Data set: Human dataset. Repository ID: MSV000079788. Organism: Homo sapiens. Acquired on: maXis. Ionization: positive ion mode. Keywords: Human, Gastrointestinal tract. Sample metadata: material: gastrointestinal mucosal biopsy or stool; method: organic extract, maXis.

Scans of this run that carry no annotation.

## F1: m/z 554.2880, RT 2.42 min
(115.086, 10)
(129.102, 14)
(130.086, 8)
(136.076, 30)
(143.082, 22)
(147.113, 10)
(157.133, 100)
(158.137, 10)
(185.129, 85)
(186.132, 10)
(187.108, 11)
(193.096, 16)
(200.102, 9)
(214.120, 13)
(221.093, 13)
(240.135, 6)
(256.166, 32)
(257.169, 8)
(258.145, 21)
(276.156, 15)
(279.097, 14)
(292.129, 8)
(335.172, 7)
(336.119, 31)
(375.224, 12)
(407.157, 18)
(478.190, 8)
(490.252, 11)

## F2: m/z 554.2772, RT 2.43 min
(102.053, 11)
(115.084, 8)
(129.100, 31)
(130.084, 10)
(136.073, 28)
(143.079, 21)
(147.110, 18)
(157.130, 100)
(158.134, 9)
(185.125, 68)
(186.128, 10)
(187.105, 11)
(193.093, 13)
(214.114, 12)
(221.087, 14)
(227.062, 8)
(230.144, 13)
(240.128, 8)
(256.160, 25)
(258.139, 13)
(271.134, 8)
(276.151, 17)
(279.093, 13)
(336.112, 23)
(358.120, 8)
(375.219, 9)
(407.148, 18)
(490.239, 9)

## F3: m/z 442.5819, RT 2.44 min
(129.100, 100)
(141.099, 30)
(143.042, 32)
(143.115, 36)
(155.114, 20)
(156.109, 14)
(157.130, 23)
(158.089, 22)
(168.073, 20)
(169.094, 68)
(175.116, 68)
(183.109, 20)
(185.052, 60)
(186.084, 19)
(195.035, 34)
(202.079, 25)
(212.062, 20)
(213.046, 20)
(230.074, 41)
(230.146, 25)
(238.115, 20)
(254.145, 24)
(271.170, 31)
(280.126, 17)
(298.134, 32)
(342.205, 15)
(359.233, 16)
(439.260, 26)

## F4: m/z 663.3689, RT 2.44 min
(129.100, 15)
(143.118, 9)
(169.094, 11)
(169.127, 8)
(175.116, 15)
(185.053, 17)
(186.084, 7)
(202.079, 17)
(212.062, 12)
(213.045, 13)
(226.115, 7)
(230.073, 100)
(230.145, 14)
(231.076, 10)
(242.147, 9)
(282.179, 10)
(298.136, 16)
(299.167, 9)
(299.201, 7)
(343.156, 13)
(439.258, 10)
(456.282, 31)
(457.288, 13)
(483.782, 10)
(492.289, 8)
(528.228, 8)
(584.381, 7)
(663.365, 26)

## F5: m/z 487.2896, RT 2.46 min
(110.068, 29)
(120.076, 28)
(129.097, 100)
(130.084, 29)
(141.098, 22)
(145.055, 32)
(147.108, 35)
(157.092, 23)
(157.129, 25)
(159.109, 21)
(173.124, 77)
(181.077, 31)
(183.107, 24)
(183.141, 21)
(185.119, 40)
(197.121, 31)
(201.117, 92)
(209.081, 27)
(244.122, 32)
(255.110, 38)
(256.158, 31)
(257.146, 21)
(272.151, 77)
(275.199, 44)
(282.172, 21)
(313.144, 21)
(343.186, 33)
(459.319, 29)

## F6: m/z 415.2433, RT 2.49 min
(129.100, 17)
(133.081, 65)
(156.109, 21)
(157.096, 19)
(158.089, 17)
(167.079, 37)
(173.123, 41)
(175.114, 100)
(177.105, 26)
(185.086, 56)
(185.159, 36)
(186.086, 19)
(199.102, 21)
(199.174, 81)
(201.117, 31)
(203.098, 19)
(209.085, 24)
(215.133, 25)
(227.171, 43)
(243.123, 20)
(270.183, 17)
(271.168, 17)
(272.158, 16)
(288.192, 31)
(296.116, 18)
(298.173, 20)
(358.194, 23)
(375.224, 25)

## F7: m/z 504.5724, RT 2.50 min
(102.050, 20)
(103.051, 17)
(114.051, 16)
(120.076, 17)
(129.099, 100)
(130.081, 26)
(136.071, 30)
(147.108, 17)
(155.077, 13)
(173.090, 14)
(181.055, 21)
(199.064, 16)
(199.174, 13)
(216.089, 20)
(217.077, 15)
(219.075, 35)
(225.114, 13)
(228.127, 14)
(230.143, 36)
(245.067, 21)
(250.112, 16)
(254.141, 14)
(255.112, 27)
(310.167, 15)
(344.181, 22)
(424.209, 21)
(441.230, 13)
(447.759, 14)

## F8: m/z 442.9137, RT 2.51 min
(126.050, 8)
(129.098, 24)
(130.082, 14)
(141.099, 10)
(147.108, 22)
(155.077, 10)
(169.128, 14)
(171.071, 9)
(181.128, 13)
(182.124, 10)
(189.081, 38)
(197.122, 11)
(215.133, 17)
(217.076, 70)
(218.077, 7)
(230.144, 8)
(242.107, 13)
(248.153, 39)
(284.151, 10)
(298.130, 10)
(313.141, 11)
(316.187, 14)
(326.175, 11)
(330.157, 28)
(344.183, 100)
(345.185, 19)
(361.232, 8)
(441.233, 32)

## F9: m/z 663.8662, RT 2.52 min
(127.084, 13)
(129.098, 93)
(130.081, 24)
(147.108, 43)
(155.076, 19)
(171.107, 12)
(182.124, 12)
(183.109, 11)
(187.102, 11)
(195.106, 11)
(197.121, 13)
(200.135, 24)
(215.130, 12)
(217.077, 12)
(248.153, 100)
(249.157, 12)
(252.128, 15)
(266.177, 16)
(287.164, 11)
(330.156, 13)
(343.160, 11)
(344.183, 12)
(362.232, 11)
(413.194, 17)
(492.776, 12)
(623.321, 12)
(637.348, 11)
(663.865, 89)

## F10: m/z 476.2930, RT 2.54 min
(120.077, 7)
(129.097, 18)
(133.082, 100)
(134.085, 9)
(139.003, 7)
(143.045, 10)
(155.116, 7)
(158.082, 8)
(173.123, 7)
(175.090, 7)
(175.114, 9)
(177.106, 37)
(178.108, 10)
(179.009, 8)
(185.156, 10)
(186.117, 11)
(187.139, 15)
(201.121, 7)
(203.119, 7)
(215.132, 8)
(243.121, 8)
(250.075, 8)
(283.166, 7)
(285.122, 9)
(371.219, 7)
(415.241, 8)
(459.265, 25)
(460.282, 7)

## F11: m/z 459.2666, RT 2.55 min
(120.075, 37)
(129.099, 100)
(133.082, 67)
(136.070, 72)
(137.072, 21)
(140.073, 20)
(143.113, 27)
(147.109, 39)
(155.076, 60)
(157.091, 22)
(159.076, 23)
(172.099, 19)
(173.085, 90)
(186.117, 44)
(187.099, 19)
(188.072, 21)
(197.123, 24)
(198.084, 35)
(201.080, 54)
(201.117, 20)
(249.150, 19)
(255.111, 28)
(260.187, 24)
(283.172, 40)
(284.167, 23)
(301.180, 20)
(339.194, 22)
(414.259, 33)

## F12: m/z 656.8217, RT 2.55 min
(129.100, 17)
(167.076, 16)
(181.055, 14)
(184.105, 13)
(185.087, 29)
(199.062, 14)
(200.133, 16)
(212.097, 100)
(213.102, 14)
(217.075, 16)
(226.108, 12)
(245.072, 18)
(280.156, 21)
(325.178, 57)
(331.157, 13)
(348.180, 33)
(367.186, 13)
(379.222, 16)
(387.190, 12)
(388.190, 13)
(399.186, 13)
(461.255, 15)
(534.791, 14)
(535.293, 19)
(535.797, 15)
(569.240, 14)
(645.337, 77)
(646.340, 39)

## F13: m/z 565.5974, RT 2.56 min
(102.053, 11)
(104.051, 7)
(120.079, 10)
(129.101, 100)
(130.086, 10)
(130.102, 8)
(147.110, 16)
(185.090, 12)
(197.126, 6)
(201.085, 9)
(209.090, 7)
(213.084, 31)
(215.136, 20)
(219.077, 7)
(226.116, 21)
(227.062, 6)
(240.132, 29)
(243.132, 9)
(244.126, 17)
(258.145, 6)
(262.136, 25)
(344.123, 15)
(355.157, 6)
(405.206, 6)
(409.203, 18)
(410.204, 6)
(415.160, 6)
(537.296, 10)

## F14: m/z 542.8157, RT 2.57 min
(110.070, 28)
(141.099, 27)
(155.082, 20)
(169.094, 50)
(173.126, 17)
(175.119, 28)
(187.109, 19)
(189.084, 17)
(191.113, 20)
(199.104, 23)
(199.179, 100)
(200.182, 25)
(201.120, 17)
(217.078, 23)
(227.172, 65)
(228.176, 18)
(249.093, 19)
(268.162, 37)
(269.123, 17)
(270.138, 23)
(280.134, 19)
(304.155, 18)
(341.212, 27)
(379.210, 41)
(391.189, 24)
(490.252, 32)
(497.274, 35)
(541.255, 55)

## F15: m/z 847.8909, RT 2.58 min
(129.101, 17)
(147.111, 4)
(226.115, 9)
(244.125, 9)
(260.194, 5)
(313.145, 4)
(331.158, 5)
(331.230, 9)
(332.159, 3)
(343.194, 3)
(398.203, 3)
(398.233, 4)
(402.266, 10)
(403.267, 3)
(409.201, 4)
(426.228, 5)
(427.233, 3)
(444.239, 4)
(451.225, 4)
(456.271, 3)
(487.283, 4)
(497.265, 8)
(515.277, 7)
(568.303, 6)
(586.312, 9)
(587.318, 6)
(845.498, 100)
(847.885, 3)

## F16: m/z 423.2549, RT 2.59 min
(117.065, 18)
(129.101, 52)
(130.085, 32)
(143.079, 12)
(145.059, 32)
(147.111, 62)
(157.095, 13)
(157.132, 20)
(173.127, 100)
(174.129, 15)
(185.126, 29)
(187.105, 10)
(201.122, 100)
(202.124, 9)
(216.132, 8)
(226.116, 19)
(227.135, 8)
(244.126, 21)
(254.147, 9)
(256.163, 16)
(260.194, 27)
(272.158, 69)
(273.161, 10)
(282.177, 7)
(313.151, 7)
(331.230, 25)
(343.193, 24)
(402.268, 17)

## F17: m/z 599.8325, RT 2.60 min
(127.085, 64)
(129.101, 20)
(130.084, 25)
(141.064, 44)
(147.111, 29)
(155.080, 66)
(169.131, 47)
(197.126, 28)
(198.085, 36)
(217.079, 26)
(230.147, 21)
(240.096, 22)
(248.158, 84)
(252.095, 22)
(284.157, 32)
(313.154, 23)
(330.163, 40)
(361.239, 21)
(395.189, 20)
(413.199, 77)
(443.762, 24)
(492.288, 100)
(492.787, 56)
(493.287, 25)
(510.250, 20)
(520.799, 28)
(526.281, 54)
(527.282, 21)

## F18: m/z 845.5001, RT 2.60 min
(129.101, 7)
(147.111, 14)
(201.119, 5)
(228.134, 7)
(260.191, 9)
(313.146, 12)
(331.159, 11)
(331.228, 20)
(398.235, 7)
(402.266, 21)
(426.231, 6)
(444.240, 7)
(452.246, 7)
(455.217, 6)
(456.272, 7)
(469.234, 9)
(470.263, 7)
(497.267, 12)
(515.276, 15)
(515.361, 8)
(516.279, 8)
(558.314, 15)
(568.301, 14)
(586.309, 10)
(587.316, 7)
(654.388, 6)
(699.392, 6)
(845.499, 100)

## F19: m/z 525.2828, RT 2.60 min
(103.055, 12)
(120.079, 33)
(129.100, 20)
(141.100, 15)
(146.060, 14)
(147.112, 13)
(155.115, 25)
(169.095, 14)
(183.111, 31)
(197.125, 11)
(200.136, 61)
(217.132, 19)
(218.135, 14)
(226.119, 12)
(228.133, 10)
(229.117, 11)
(231.110, 14)
(235.111, 17)
(245.122, 21)
(261.154, 18)
(263.139, 21)
(297.121, 12)
(298.140, 15)
(316.159, 16)
(332.157, 17)
(416.741, 11)
(474.256, 11)
(525.284, 100)

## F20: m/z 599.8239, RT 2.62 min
(127.083, 74)
(129.098, 39)
(130.083, 30)
(141.063, 26)
(147.109, 53)
(155.077, 45)
(169.129, 42)
(197.125, 28)
(198.081, 47)
(209.073, 24)
(217.077, 37)
(226.116, 23)
(248.155, 100)
(252.093, 25)
(252.128, 30)
(284.154, 30)
(316.141, 24)
(330.160, 36)
(361.237, 24)
(413.195, 45)
(414.194, 23)
(443.755, 23)
(474.316, 34)
(492.280, 77)
(492.783, 44)
(510.241, 30)
(526.272, 48)
(527.281, 26)

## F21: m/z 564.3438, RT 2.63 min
(104.052, 24)
(120.078, 39)
(129.100, 58)
(130.047, 26)
(130.084, 33)
(133.081, 48)
(136.072, 100)
(141.059, 39)
(141.099, 23)
(147.109, 33)
(155.115, 23)
(165.050, 41)
(169.092, 32)
(171.073, 26)
(171.149, 24)
(173.087, 36)
(182.077, 98)
(183.146, 22)
(198.119, 24)
(213.123, 23)
(228.125, 22)
(247.067, 24)
(281.141, 31)
(284.158, 26)
(329.215, 37)
(419.162, 23)
(430.249, 22)
(564.336, 29)

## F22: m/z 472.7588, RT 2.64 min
(101.069, 25)
(120.077, 18)
(131.116, 12)
(143.115, 22)
(158.088, 21)
(169.129, 56)
(170.132, 11)
(171.108, 11)
(172.103, 14)
(175.114, 44)
(186.085, 11)
(197.122, 31)
(203.112, 11)
(215.109, 21)
(230.122, 21)
(231.107, 26)
(232.134, 26)
(242.145, 28)
(245.122, 13)
(248.134, 15)
(254.143, 10)
(271.168, 10)
(276.127, 11)
(314.174, 14)
(331.201, 18)
(411.224, 24)
(428.251, 100)
(429.254, 20)

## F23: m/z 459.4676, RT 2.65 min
(101.069, 15)
(110.068, 78)
(120.077, 39)
(129.100, 21)
(130.083, 18)
(135.066, 13)
(136.072, 100)
(137.076, 15)
(138.063, 11)
(147.109, 33)
(159.077, 12)
(166.057, 22)
(174.088, 11)
(183.108, 11)
(192.096, 12)
(193.092, 11)
(195.085, 20)
(207.120, 19)
(219.109, 11)
(235.112, 51)
(237.117, 57)
(239.120, 12)
(257.131, 25)
(282.113, 17)
(283.139, 21)
(285.127, 18)
(397.676, 13)
(400.153, 16)

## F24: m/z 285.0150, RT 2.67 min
(92.047, 15)
(93.049, 2)
(108.042, 87)
(109.044, 6)
(130.014, 19)
(132.010, 5)
(156.008, 100)
(157.011, 7)
(158.003, 4)
(184.070, 4)
(219.039, 2)

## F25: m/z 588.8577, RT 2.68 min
(108.042, 10)
(120.080, 7)
(129.099, 10)
(147.109, 14)
(156.007, 91)
(157.012, 14)
(169.129, 30)
(181.080, 6)
(182.122, 6)
(185.084, 11)
(197.124, 11)
(260.187, 9)
(285.015, 100)
(285.124, 8)
(286.017, 12)
(287.011, 15)
(298.169, 7)
(306.994, 29)
(313.156, 8)
(325.180, 15)
(329.151, 12)
(422.232, 7)
(470.322, 9)
(471.326, 7)
(490.801, 10)
(539.321, 15)
(539.826, 10)
(557.347, 7)

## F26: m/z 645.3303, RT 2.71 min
(108.041, 15)
(156.007, 100)
(159.073, 15)
(175.114, 21)
(183.144, 15)
(193.083, 15)
(197.121, 28)
(209.077, 18)
(215.134, 20)
(217.128, 60)
(242.106, 39)
(245.120, 24)
(255.114, 21)
(263.094, 18)
(274.146, 17)
(285.014, 80)
(287.012, 26)
(325.154, 23)
(329.147, 33)
(339.132, 15)
(341.145, 28)
(341.179, 18)
(343.167, 15)
(361.177, 34)
(383.189, 16)
(387.191, 21)
(460.207, 23)
(634.344, 20)

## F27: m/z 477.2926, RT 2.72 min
(127.083, 11)
(129.098, 15)
(130.082, 10)
(147.108, 19)
(155.077, 52)
(159.072, 6)
(183.144, 5)
(187.066, 8)
(199.174, 100)
(200.134, 6)
(200.178, 11)
(215.130, 4)
(218.143, 22)
(227.169, 35)
(228.171, 5)
(256.122, 13)
(284.116, 81)
(285.118, 14)
(300.148, 13)
(307.669, 7)
(331.225, 9)
(351.190, 5)
(355.151, 5)
(369.203, 10)
(397.197, 29)
(398.201, 4)
(440.236, 10)
(468.233, 9)

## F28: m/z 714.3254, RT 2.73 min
(120.078, 67)
(126.053, 16)
(136.071, 57)
(169.092, 24)
(173.122, 20)
(175.114, 32)
(177.096, 16)
(187.138, 60)
(189.081, 56)
(205.091, 26)
(215.133, 41)
(216.137, 16)
(217.075, 55)
(218.077, 16)
(235.100, 29)
(263.095, 19)
(285.014, 22)
(290.136, 26)
(314.085, 17)
(332.103, 100)
(332.150, 24)
(333.108, 16)
(342.967, 18)
(500.201, 17)
(501.205, 16)
(514.199, 16)
(532.225, 18)
(548.191, 20)

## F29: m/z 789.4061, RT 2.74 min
(115.083, 13)
(120.079, 10)
(129.097, 13)
(136.075, 9)
(157.007, 8)
(175.114, 19)
(187.069, 9)
(199.173, 8)
(201.114, 17)
(228.128, 11)
(229.123, 12)
(231.093, 12)
(233.086, 8)
(250.110, 20)
(278.105, 29)
(285.016, 9)
(287.133, 13)
(353.202, 11)
(356.155, 12)
(374.160, 12)
(393.130, 20)
(456.218, 15)
(525.289, 8)
(564.223, 8)
(650.275, 9)
(651.251, 8)
(722.317, 8)
(789.408, 100)

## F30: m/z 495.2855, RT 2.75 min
(112.086, 7)
(120.079, 100)
(121.081, 7)
(156.110, 6)
(158.090, 9)
(175.116, 30)
(185.162, 6)
(186.120, 14)
(214.115, 6)
(215.136, 17)
(219.146, 49)
(220.149, 9)
(226.078, 9)
(233.160, 23)
(243.130, 24)
(244.090, 20)
(245.091, 5)
(247.140, 19)
(261.155, 8)
(271.174, 14)
(288.198, 9)
(313.154, 6)
(325.143, 6)
(343.155, 9)
(357.171, 23)
(428.246, 7)
(456.240, 5)
(484.279, 7)

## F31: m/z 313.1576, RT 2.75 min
(105.068, 12)
(107.084, 12)
(114.089, 47)
(115.048, 8)
(115.093, 8)
(119.084, 12)
(122.034, 7)
(123.039, 13)
(125.059, 8)
(130.017, 8)
(133.064, 18)
(135.076, 21)
(138.064, 9)
(140.072, 8)
(157.018, 8)
(158.084, 12)
(165.047, 9)
(172.085, 10)
(175.020, 8)
(181.080, 100)
(182.084, 13)
(183.059, 58)
(184.068, 12)
(195.094, 12)
(197.022, 12)
(237.996, 10)
(283.113, 11)
(313.159, 26)

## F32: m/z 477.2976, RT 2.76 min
(108.041, 13)
(130.082, 11)
(136.073, 14)
(139.088, 11)
(147.111, 20)
(155.079, 53)
(159.073, 19)
(183.144, 15)
(185.101, 13)
(185.164, 12)
(187.069, 25)
(197.124, 13)
(199.176, 100)
(211.086, 12)
(215.136, 15)
(218.145, 16)
(227.171, 22)
(256.128, 22)
(279.116, 32)
(284.120, 78)
(300.150, 12)
(307.669, 11)
(355.160, 11)
(369.204, 19)
(397.200, 46)
(440.251, 12)
(442.189, 11)
(468.241, 12)

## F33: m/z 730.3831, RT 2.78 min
(129.101, 15)
(130.084, 17)
(141.101, 35)
(147.113, 17)
(169.097, 100)
(183.147, 49)
(211.142, 53)
(212.143, 20)
(213.087, 15)
(231.103, 17)
(240.132, 30)
(246.180, 15)
(264.168, 14)
(272.118, 15)
(282.176, 25)
(297.151, 33)
(298.158, 17)
(299.168, 16)
(347.227, 23)
(396.219, 15)
(403.192, 17)
(410.234, 25)
(418.263, 15)
(481.305, 14)
(568.282, 21)
(673.842, 23)
(674.335, 17)
(730.380, 24)

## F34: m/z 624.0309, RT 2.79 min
(393.969, 3)
(413.977, 2)
(455.986, 3)
(475.992, 3)
(477.987, 5)
(540.005, 10)
(558.015, 4)
(622.029, 100)
(624.033, 3)

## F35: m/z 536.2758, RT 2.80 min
(104.052, 21)
(120.079, 91)
(129.101, 17)
(130.063, 14)
(130.084, 12)
(132.079, 10)
(147.111, 15)
(158.095, 10)
(171.112, 17)
(181.094, 16)
(199.105, 15)
(206.098, 54)
(207.107, 15)
(230.148, 12)
(233.162, 12)
(248.157, 40)
(249.160, 9)
(251.118, 100)
(252.121, 17)
(261.158, 9)
(279.114, 31)
(282.141, 15)
(330.177, 12)
(349.204, 16)
(359.189, 13)
(428.243, 13)
(446.256, 53)
(447.260, 11)

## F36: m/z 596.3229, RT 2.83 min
(104.051, 22)
(129.101, 27)
(130.104, 9)
(138.091, 8)
(147.110, 10)
(155.114, 8)
(157.097, 23)
(167.081, 13)
(173.127, 20)
(183.111, 33)
(185.091, 38)
(201.122, 100)
(202.124, 15)
(211.105, 8)
(216.096, 8)
(229.117, 33)
(240.131, 11)
(258.144, 11)
(276.153, 17)
(280.165, 13)
(300.153, 15)
(316.144, 10)
(386.236, 7)
(387.185, 8)
(404.246, 23)
(426.231, 7)
(498.218, 10)
(503.319, 8)

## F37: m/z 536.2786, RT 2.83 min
(104.052, 27)
(120.079, 74)
(129.099, 37)
(133.084, 35)
(144.077, 31)
(146.063, 18)
(147.115, 26)
(157.093, 19)
(166.086, 25)
(175.117, 19)
(177.110, 41)
(181.093, 18)
(183.144, 26)
(199.106, 19)
(206.099, 56)
(207.112, 21)
(233.160, 22)
(235.065, 17)
(248.156, 23)
(251.120, 100)
(252.122, 18)
(279.118, 20)
(293.133, 34)
(300.156, 19)
(349.209, 17)
(385.254, 17)
(446.256, 33)
(447.259, 19)

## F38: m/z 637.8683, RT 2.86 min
(112.088, 14)
(136.076, 32)
(171.152, 20)
(175.120, 18)
(185.161, 11)
(199.145, 22)
(199.182, 70)
(200.146, 12)
(200.183, 10)
(213.160, 19)
(227.176, 100)
(228.180, 25)
(233.127, 14)
(256.144, 22)
(284.142, 32)
(286.150, 11)
(303.178, 10)
(312.227, 13)
(317.222, 13)
(326.245, 58)
(341.156, 10)
(343.177, 11)
(344.187, 14)
(385.188, 12)
(387.204, 13)
(397.184, 11)
(404.226, 19)
(590.307, 12)

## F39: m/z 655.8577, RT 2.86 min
(127.087, 10)
(129.102, 14)
(136.076, 7)
(145.098, 16)
(147.112, 11)
(155.078, 7)
(155.119, 8)
(173.092, 22)
(173.129, 100)
(174.095, 8)
(174.132, 14)
(183.066, 11)
(201.124, 42)
(217.085, 7)
(235.110, 8)
(254.148, 8)
(284.162, 7)
(302.176, 7)
(318.116, 10)
(331.235, 9)
(339.179, 11)
(354.157, 7)
(357.193, 8)
(369.182, 8)
(417.182, 8)
(477.996, 7)
(494.302, 20)
(589.303, 9)

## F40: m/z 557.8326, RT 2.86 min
(102.065, 40)
(120.085, 27)
(124.081, 36)
(129.099, 24)
(133.087, 100)
(136.061, 14)
(136.078, 14)
(139.007, 13)
(146.091, 18)
(155.102, 18)
(177.115, 55)
(179.102, 16)
(188.100, 22)
(201.110, 17)
(229.156, 13)
(237.083, 13)
(237.143, 15)
(239.128, 12)
(245.069, 13)
(255.157, 13)
(257.146, 13)
(279.125, 15)
(297.134, 12)
(297.169, 19)
(327.191, 16)
(355.134, 15)
(367.178, 17)
(479.246, 13)

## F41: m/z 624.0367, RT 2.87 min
(331.955, 2)
(393.972, 4)
(413.978, 2)
(415.972, 2)
(455.989, 2)
(475.995, 3)
(477.992, 6)
(540.009, 12)
(558.018, 5)
(622.033, 100)
(624.038, 2)

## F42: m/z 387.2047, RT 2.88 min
(121.103, 6)
(123.043, 27)
(125.062, 8)
(133.087, 7)
(137.061, 9)
(138.066, 7)
(140.055, 5)
(165.054, 7)
(179.108, 14)
(181.085, 33)
(182.086, 11)
(183.065, 57)
(184.065, 5)
(190.026, 7)
(195.103, 12)
(197.080, 17)
(197.120, 8)
(198.087, 6)
(213.112, 7)
(223.097, 8)
(225.074, 9)
(253.143, 8)
(255.124, 100)
(255.162, 12)
(256.128, 16)
(263.081, 7)
(357.164, 6)
(387.204, 41)

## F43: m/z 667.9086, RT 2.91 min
(102.069, 15)
(122.072, 9)
(124.085, 11)
(131.075, 9)
(133.088, 100)
(134.091, 7)
(141.101, 9)
(144.079, 43)
(146.096, 14)
(155.102, 16)
(159.098, 8)
(166.092, 35)
(175.100, 9)
(177.115, 62)
(178.119, 11)
(188.109, 17)
(199.129, 11)
(210.120, 21)
(221.143, 23)
(232.134, 8)
(243.128, 9)
(283.178, 11)
(369.193, 13)
(370.214, 9)
(419.226, 7)
(523.277, 8)
(622.044, 9)
(657.377, 9)

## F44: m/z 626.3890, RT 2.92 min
(102.070, 4)
(124.082, 2)
(129.106, 3)
(133.089, 6)
(177.115, 7)
(193.087, 3)
(255.124, 3)
(270.939, 3)
(289.945, 3)
(309.170, 5)
(331.958, 2)
(332.965, 3)
(351.968, 3)
(369.197, 2)
(393.985, 4)
(414.985, 4)
(415.985, 3)
(476.002, 3)
(477.998, 3)
(479.002, 5)
(540.018, 6)
(541.018, 17)
(542.022, 5)
(558.025, 3)
(559.027, 6)
(622.039, 7)
(623.042, 100)
(624.045, 27)

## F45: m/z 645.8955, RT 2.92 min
(102.071, 54)
(113.062, 23)
(124.083, 79)
(129.102, 29)
(133.088, 100)
(136.078, 22)
(138.066, 26)
(139.007, 30)
(155.104, 34)
(166.093, 26)
(167.110, 19)
(177.116, 63)
(181.088, 29)
(189.091, 19)
(213.024, 30)
(225.076, 20)
(255.123, 52)
(293.120, 26)
(295.164, 28)
(323.155, 22)
(327.186, 23)
(331.173, 23)
(345.193, 19)
(369.192, 44)
(371.215, 34)
(399.242, 20)
(557.318, 21)
(644.019, 26)

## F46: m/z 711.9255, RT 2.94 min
(102.068, 26)
(120.081, 7)
(124.080, 17)
(129.106, 7)
(131.070, 8)
(133.087, 100)
(134.089, 11)
(144.077, 34)
(146.093, 17)
(155.100, 15)
(161.116, 8)
(166.090, 21)
(175.097, 10)
(177.112, 63)
(188.103, 23)
(201.119, 7)
(210.115, 7)
(219.124, 12)
(221.139, 23)
(235.116, 7)
(243.125, 8)
(265.167, 10)
(287.150, 7)
(323.184, 8)
(324.149, 7)
(354.204, 7)
(523.278, 7)
(613.343, 10)

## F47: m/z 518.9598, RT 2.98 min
(102.064, 58)
(114.085, 7)
(124.076, 31)
(129.096, 7)
(131.065, 12)
(133.082, 100)
(134.085, 8)
(144.073, 15)
(146.061, 9)
(146.088, 21)
(155.093, 17)
(166.083, 22)
(174.067, 19)
(177.108, 59)
(178.112, 11)
(180.076, 7)
(183.048, 7)
(188.100, 9)
(193.099, 8)
(219.101, 7)
(221.130, 9)
(239.121, 10)
(253.132, 9)
(255.108, 9)
(262.114, 9)
(265.157, 8)
(414.188, 7)
(517.240, 8)

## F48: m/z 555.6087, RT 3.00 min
(102.057, 50)
(124.067, 46)
(129.094, 17)
(133.074, 100)
(134.075, 15)
(138.017, 17)
(144.063, 43)
(146.080, 31)
(155.083, 27)
(165.047, 16)
(166.074, 33)
(168.088, 23)
(175.075, 20)
(177.096, 80)
(188.084, 22)
(237.083, 17)
(243.100, 17)
(253.075, 18)
(255.092, 17)
(265.140, 19)
(325.132, 42)
(331.139, 21)
(350.155, 22)
(393.172, 19)
(415.200, 15)
(437.191, 23)
(481.211, 20)
(525.246, 16)

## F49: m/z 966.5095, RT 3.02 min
(173.112, 23)
(185.113, 37)
(200.086, 20)
(201.106, 45)
(244.145, 100)
(245.146, 19)
(286.150, 27)
(296.172, 89)
(297.174, 18)
(313.159, 23)
(314.181, 30)
(325.164, 22)
(357.217, 30)
(385.214, 45)
(453.205, 21)
(470.290, 26)
(471.292, 17)
(495.253, 24)
(513.259, 30)
(524.238, 19)
(570.276, 22)
(623.298, 31)
(627.291, 21)
(698.357, 18)
(726.356, 26)
(821.416, 16)
(839.428, 25)
(840.429, 17)

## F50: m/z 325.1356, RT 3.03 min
(114.080, 6)
(129.050, 7)
(137.084, 5)
(170.069, 8)
(177.076, 5)
(183.045, 6)
(184.051, 8)
(189.009, 5)
(205.040, 6)
(208.035, 8)
(209.049, 12)
(209.098, 6)
(223.061, 12)
(244.011, 23)
(246.009, 5)
(249.061, 12)
(250.071, 19)
(251.073, 5)
(258.024, 8)
(270.092, 5)
(284.021, 5)
(285.036, 21)
(287.032, 5)
(290.087, 15)
(291.092, 100)
(292.094, 10)
(297.032, 5)
(309.031, 11)

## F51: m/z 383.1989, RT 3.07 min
(97.063, 27)
(108.054, 20)
(109.060, 28)
(110.074, 23)
(123.041, 72)
(123.081, 30)
(133.061, 26)
(138.062, 33)
(139.009, 22)
(164.077, 22)
(165.049, 24)
(169.050, 29)
(179.040, 20)
(181.081, 38)
(183.059, 54)
(193.079, 80)
(195.094, 29)
(223.093, 24)
(227.065, 30)
(237.105, 33)
(251.124, 100)
(253.138, 32)
(255.115, 67)
(265.138, 29)
(267.117, 36)
(269.132, 27)
(311.144, 24)
(383.199, 45)
